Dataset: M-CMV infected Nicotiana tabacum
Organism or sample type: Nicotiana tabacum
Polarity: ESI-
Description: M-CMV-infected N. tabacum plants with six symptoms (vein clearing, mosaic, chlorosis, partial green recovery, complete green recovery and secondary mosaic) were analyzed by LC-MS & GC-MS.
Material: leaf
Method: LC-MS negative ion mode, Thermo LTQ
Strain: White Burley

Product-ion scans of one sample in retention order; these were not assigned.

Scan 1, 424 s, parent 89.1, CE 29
[87.9, 0.07],[88.6, 1.00]

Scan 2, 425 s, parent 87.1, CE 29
[86.7, 1.00]

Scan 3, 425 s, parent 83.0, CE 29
[81.9, 0.03],[82.8, 1.00]

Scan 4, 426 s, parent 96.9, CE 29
[52.8, 0.03],[96.7, 1.00]

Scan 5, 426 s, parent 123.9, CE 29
[61.7, 1.00],[79.6, 0.73],[91.9, 0.03],[103.8, 0.03],[104.7, 0.06],[123.8, 0.46]

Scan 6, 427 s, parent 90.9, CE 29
[88.9, 0.01],[90.7, 1.00]

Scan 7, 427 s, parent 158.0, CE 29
[111.6, 0.03],[112.9, 0.03],[114.9, 0.01],[139.0, 0.02],[139.9, 0.01],[141.0, 0.01],[158.1, 1.00]

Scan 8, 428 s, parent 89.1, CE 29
[59.0, 1.00]

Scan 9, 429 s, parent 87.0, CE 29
[86.6, 1.00]

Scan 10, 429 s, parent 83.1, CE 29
[82.7, 1.00]

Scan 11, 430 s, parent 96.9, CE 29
[52.7, 0.04],[96.8, 1.00]

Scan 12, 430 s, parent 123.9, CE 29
[61.7, 1.00],[77.3, 0.03],[79.6, 0.84],[104.8, 0.10],[105.8, 0.04],[123.8, 0.42]

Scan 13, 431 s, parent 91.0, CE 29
[90.7, 1.00]

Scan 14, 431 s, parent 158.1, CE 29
[111.0, 0.01],[111.8, 0.02],[112.9, 0.04],[129.0, 0.01],[138.9, 0.02],[139.9, 0.01],[158.0, 1.00]

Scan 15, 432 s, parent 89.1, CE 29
[87.8, 0.11],[88.8, 1.00]

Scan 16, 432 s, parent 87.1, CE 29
[85.7, 0.08],[86.7, 1.00]

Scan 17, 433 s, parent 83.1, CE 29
[82.8, 1.00]

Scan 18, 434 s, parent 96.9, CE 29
[52.7, 0.03],[96.7, 1.00]

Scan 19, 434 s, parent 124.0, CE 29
[61.7, 1.00],[79.6, 0.79],[104.9, 0.06],[105.8, 0.03],[123.9, 0.40]

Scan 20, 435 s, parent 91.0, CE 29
[71.9, 0.01],[89.0, 0.01],[90.7, 1.00]

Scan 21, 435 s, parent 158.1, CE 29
[97.0, 0.01],[111.9, 0.02],[112.9, 0.02],[126.2, 0.01],[138.9, 0.01],[140.0, 0.01],[140.9, 0.01],[158.1, 1.00]

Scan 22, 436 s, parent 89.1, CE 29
[87.7, 0.06],[88.7, 1.00]

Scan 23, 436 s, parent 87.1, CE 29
[86.0, 0.12],[86.7, 1.00]

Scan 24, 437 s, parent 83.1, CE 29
[82.8, 1.00]

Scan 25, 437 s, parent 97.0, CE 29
[52.7, 0.04],[96.7, 1.00]

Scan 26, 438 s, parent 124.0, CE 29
[61.8, 1.00],[79.6, 0.71],[91.9, 0.02],[94.9, 0.02],[96.8, 0.04],[104.1, 0.05],[104.9, 0.07],[105.8, 0.04],[123.9, 0.36]

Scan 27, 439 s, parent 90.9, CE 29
[60.9, 0.01],[88.9, 0.01],[90.7, 1.00]

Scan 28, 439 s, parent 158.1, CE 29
[96.9, 0.01],[111.6, 0.03],[112.8, 0.03],[114.8, 0.01],[128.9, 0.01],[139.0, 0.03],[139.9, 0.01],[158.1, 1.00]

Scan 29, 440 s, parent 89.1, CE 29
[74.9, 0.01],[88.8, 1.00]

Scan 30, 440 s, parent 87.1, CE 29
[85.8, 0.06],[86.7, 1.00]
